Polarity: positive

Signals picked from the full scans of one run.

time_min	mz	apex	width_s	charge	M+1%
16.90	226.955	6.2e1	13	-	-
16.90	605.573	5.4e1	5	-	-
16.90	534.497	3.7e1	10	-	-
16.90	510.502	3.3e1	8	-	-
16.90	740.701	2.9e1	4	-	-
16.90	542.565	2.6e1	6	-	-
16.90	674.661	5.5e1	6	-	-
16.90	702.670	5.4e1	5	-	-
16.90	679.669	4.4e1	2	-	-
16.90	746.697	4.4e1	5	-	-
16.90	601.538	3.8e1	4	-	-
16.90	536.510	3.8e1	4	-	-
16.90	591.552	3.7e1	4	-	-
16.90	732.703	3.4e1	5	-	-
16.90	575.527	3.3e1	10	-	-
16.90	549.515	3.1e1	5	-	-
16.90	430.916	3.1e1	8	-	-
16.90	587.526	2.9e1	6	-	-
16.90	523.488	2.2e1	7	-	-
16.90	597.514	2.0e1	4	-	-
16.91	608.606	8.3e1	11	-	-
16.91	552.552	5.9e1	10	-	-
16.91	690.678	5.7e1	7	-	-
16.91	623.619	5.0e1	4	-	-
16.91	672.639	4.8e1	7	-	-
16.91	603.556	4.6e1	15	-	-
16.91	581.576	4.3e1	7	-	-
16.91	629.572	4.2e1	10	-	-
16.91	706.710	4.2e1	6	-	-
16.91	642.581	4.0e1	9	-	-
16.91	526.530	3.9e1	3	-	-
16.91	736.708	3.8e1	2	-	-
16.91	712.661	3.2e1	4	-	-
16.91	560.521	3.1e1	4	-	-
16.91	738.698	2.7e1	4	-	-
16.91	215.124	2.5e1	5	-	-
16.91	752.714	2.2e1	4	-	-
16.91	739.688	2.0e1	3	-	-
16.92	650.644	7.8e1	12	-	-
16.92	660.635	6.7e1	10	1	59
16.92	566.560	6.4e1	8	-	-
16.92	647.618	5.1e1	13	-	-
16.92	688.665	5.1e1	9	-	-
16.92	714.682	4.1e1	5	-	-
16.92	686.645	4.1e1	22	-	-
16.92	575.540	2.9e1	5	-	-
16.92	583.605	2.6e1	4	-	-
16.92	558.492	2.1e1	8	-	-
16.93	636.633	8.0e1	18	1	50
16.93	676.665	7.2e1	4	-	-
16.93	564.540	7.2e1	5	1	53
16.93	602.555	5.0e1	16	-	-
16.93	670.621	4.1e1	6	-	-
16.93	129.989	3.7e1	29	-	-
16.93	544.477	2.6e1	6	-	-
16.94	619.589	5.4e1	4	-	-
16.94	652.651	5.0e1	4	-	-
16.94	588.549	4.4e1	6	-	-
16.94	663.657	4.3e1	3	-	-
16.94	537.512	3.5e1	3	-	-
16.94	683.628	3.4e1	4	-	-
16.94	769.485	2.8e1	3	-	-
16.94	498.504	2.6e1	10	-	-
16.95	562.536	5.2e1	5	-	-
16.95	631.588	4.1e1	4	-	-
16.95	520.479	2.4e1	4	-	-
16.95	615.554	4.2e1	4	-	-
16.95	821.547	2.5e1	3	-	-
16.96	952.602	7.4e1	4	-	-
16.96	927.551	2.5e1	4	-	-
16.96	706.719	2.5e1	5	-	-
16.96	515.356	2.0e1	7	-	-
16.97	627.549	3.2e1	4	-	-
16.97	669.610	3.0e1	6	-	-
16.98	226.217	6.2e1	4	-	-
16.98	193.162	5.4e1	3	-	-
16.98	562.526	3.1e1	3	-	-
16.99	240.233	7.0e1	4	-	-
16.99	282.280	6.6e1	5	-	-
16.99	198.186	4.4e1	3	-	-
16.99	184.171	3.2e1	2	-	-
17.00	376.320	8.2e1	5	-	-
17.00	975.548	6.8e1	6	1	63
17.00	268.263	6.6e1	3	1	18
17.00	361.335	5.7e1	5	-	-
17.00	211.171	4.0e1	5	-	-
17.00	1127.497	3.5e1	5	-	-
17.00	384.353	3.1e1	3	-	-
17.00	173.137	2.3e1	5	-	-
17.00	655.578	2.2e1	4	-	-
17.00	667.597	2.1e1	5	-	-
17.01	284.185	8.3e1	6	-	-
17.01	1128.484	2.7e1	3	-	-
17.01	995.521	2.2e1	4	-	-
17.01	963.577	6.4e1	5	-	-
17.01	212.200	5.6e1	5	-	-
17.02	779.493	2.7e1	6	-	-
17.02	248.167	2.7e1	5	-	-
17.03	1066.581	6.2e1	4	-	-
17.03	605.584	3.7e1	4	-	-
